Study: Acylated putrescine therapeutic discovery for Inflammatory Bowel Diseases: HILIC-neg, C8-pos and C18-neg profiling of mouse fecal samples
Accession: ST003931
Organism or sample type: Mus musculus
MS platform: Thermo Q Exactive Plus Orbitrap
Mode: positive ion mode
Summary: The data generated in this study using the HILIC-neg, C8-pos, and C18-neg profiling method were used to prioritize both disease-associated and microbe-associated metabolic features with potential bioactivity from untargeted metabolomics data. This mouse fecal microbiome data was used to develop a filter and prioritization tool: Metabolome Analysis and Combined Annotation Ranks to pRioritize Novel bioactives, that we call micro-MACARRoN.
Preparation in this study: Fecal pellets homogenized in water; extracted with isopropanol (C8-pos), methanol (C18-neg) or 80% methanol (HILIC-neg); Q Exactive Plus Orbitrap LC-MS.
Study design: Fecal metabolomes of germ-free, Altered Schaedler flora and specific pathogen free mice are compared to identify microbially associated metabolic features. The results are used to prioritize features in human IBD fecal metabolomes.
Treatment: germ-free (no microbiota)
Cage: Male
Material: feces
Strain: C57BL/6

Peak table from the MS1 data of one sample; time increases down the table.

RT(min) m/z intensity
11.53 681.557 2.4e5
11.53 664.602 6.1e5
11.53 696.664 6.6e5
11.53 884.769 6.4e5
11.53 669.557 3.4e5
11.53 867.682 3.0e5
11.53 369.351 2.8e5
11.54 677.604 2.6e5
11.54 703.577 2.1e5
11.54 889.724 3.2e5
11.56 801.692 7.0e5
11.56 834.824 2.4e5
11.57 834.753 3.3e5
11.57 786.746 2.5e5
11.58 856.746 2.6e5
11.59 304.284 4.5e5
11.60 855.743 4.3e5
11.60 939.693 2.5e5
11.61 863.690 4.0e5
11.62 397.382 2.8e5
11.62 894.731 2.6e5
11.63 713.619 7.5e5
11.63 885.671 6.9e5
11.63 722.679 4.1e5
11.63 695.572 4.0e5
11.63 856.715 3.6e5
11.64 679.620 5.2e5
11.64 431.351 3.8e5
11.64 846.649 2.7e5
11.64 381.351 4.7e5
11.64 863.629 2.1e5
11.65 683.572 4.5e5
11.65 658.648 2.9e5
11.65 980.276 9.0e5
11.65 690.617 7.2e5
11.65 827.710 6.6e5
11.65 836.769 2.4e5
11.65 704.632 6.7e5
11.65 802.762 2.6e5
11.65 709.587 2.3e5
11.66 922.782 2.3e5
11.66 861.772 4.1e5
11.68 860.769 7.3e5
11.68 899.880 4.6e5
11.68 881.757 3.5e5
11.68 939.811 2.2e5
11.69 940.805 3.2e5
11.69 965.707 3.2e5
11.69 906.748 9.8e5
11.69 922.719 2.4e5
11.70 383.366 2.7e5
11.71 316.320 1.2e6
11.71 678.617 1.1e6
11.73 810.753 7.7e5
11.73 575.502 2.2e5
11.73 870.701 5.6e5
11.73 634.648 2.6e5
11.73 815.708 2.1e5
11.75 856.735 2.7e5
11.75 886.784 1.2e6
11.76 869.698 9.6e5
11.76 682.648 2.5e5
11.76 924.799 9.6e5
11.77 891.740 4.4e5
11.77 929.755 4.5e5
11.79 680.632 8.5e5
11.79 687.546 2.7e5
11.81 862.855 3.1e5
11.82 836.769 3.0e5
11.82 916.809 2.5e5
11.83 258.206 8.0e5
11.87 718.649 3.6e5
11.87 845.700 3.3e5
11.87 713.562 3.2e5
11.87 675.606 2.8e5
11.87 317.324 2.7e5
11.87 228.933 2.5e5
11.88 839.787 4.8e5
11.89 838.784 8.4e5
11.89 397.383 6.6e5
11.90 710.679 3.9e5
11.90 862.784 6.6e5
11.91 352.320 4.5e5
11.92 721.667 4.6e5
11.92 967.724 2.0e5
11.94 720.664 8.0e5
11.98 864.800 1.2e6
11.98 695.652 7.2e5
11.98 871.713 5.4e5
11.98 687.595 4.5e5
11.98 702.565 2.1e5
11.98 893.755 3.1e5
11.98 853.701 2.1e5
11.98 888.800 8.3e5
11.98 940.831 3.1e5
11.98 736.696 2.2e5
11.99 931.771 1.1e6
11.99 701.562 3.4e5
11.99 872.717 3.1e5
11.99 848.744 3.1e5
11.99 647.573 3.0e5
11.99 831.721 3.0e5
12.01 698.591 5.4e5
12.02 839.687 2.4e5
12.02 718.649 2.4e5
12.02 817.706 2.6e5
12.04 838.785 4.6e5
12.06 839.788 2.8e5
12.06 897.729 1.2e6
12.08 674.592 4.5e5
12.10 673.588 9.0e5
12.13 768.722 1.1e6
12.13 741.593 2.1e5
12.13 734.680 7.0e5
12.14 1055.296 6.6e5
12.14 864.800 2.8e5
12.15 1054.296 5.6e5
12.16 923.744 8.4e5
12.16 677.622 2.3e5
12.16 855.813 2.7e5
12.17 385.382 2.5e5
12.17 687.604 1.2e6
12.17 715.578 8.1e5
12.17 912.685 2.8e5
12.17 761.574 2.8e5
12.17 684.655 2.7e5
12.19 683.652 1.0e6
12.19 665.622 2.4e5
12.19 661.588 3.4e5
12.20 656.633 2.8e5
12.22 866.815 3.1e5
12.23 857.756 1.1e6
12.23 891.820 2.5e5
12.24 713.619 7.8e5
12.24 933.787 1.3e6
12.24 949.759 2.3e5
12.25 942.847 3.1e5
12.28 384.370 4.7e5
12.30 853.703 1.3e6
12.30 431.351 8.7e5
12.30 892.832 4.0e5
12.30 852.695 3.6e5
12.30 869.677 2.6e5
12.30 862.764 2.2e5
12.32 842.774 2.6e5
12.32 899.745 2.5e5
12.32 847.729 2.2e5
12.33 954.847 2.3e5
12.34 769.741 2.7e5
12.34 747.758 2.1e5
12.37 710.680 9.3e5
12.37 399.399 5.2e5
12.37 679.638 4.5e5
12.37 717.594 3.7e5
12.39 684.665 2.7e5
12.39 848.748 2.6e5
12.40 675.604 1.3e6
12.40 906.839 8.2e5
12.40 670.649 8.1e5
12.41 925.761 2.6e5
12.41 910.790 1.2e6
12.42 918.847 4.7e5
12.45 727.635 5.4e5
12.47 722.680 4.8e5
12.47 728.639 2.9e5
12.51 935.803 7.9e5
12.51 783.755 3.0e5
12.51 689.620 2.8e5
12.57 885.787 3.1e5
12.58 880.832 6.4e5
12.62 956.863 4.4e5
12.62 961.818 3.0e5
12.63 677.620 2.9e5
12.65 925.813 3.9e5
12.65 920.858 6.4e5
12.68 906.847 5.6e5
12.68 911.803 3.5e5
12.68 353.266 3.0e5
12.72 703.635 6.5e5
12.72 698.681 4.3e5
12.72 399.398 2.3e5
12.77 937.819 3.5e5
12.78 932.863 6.0e5
12.80 922.873 7.8e5
12.80 927.828 5.5e5
12.80 257.266 4.7e5
12.80 449.153 3.1e5
12.84 397.382 2.9e5
12.88 963.834 2.3e5
12.89 958.879 3.2e5
12.96 381.297 2.6e5
13.02 408.308 7.0e5
13.02 984.894 2.9e5
13.02 376.297 2.8e5
13.02 409.382 2.7e5
13.03 361.326 6.7e5
13.09 369.351 2.8e5
13.13 864.852 2.3e5
13.13 270.242 2.3e5
13.21 960.894 2.4e5
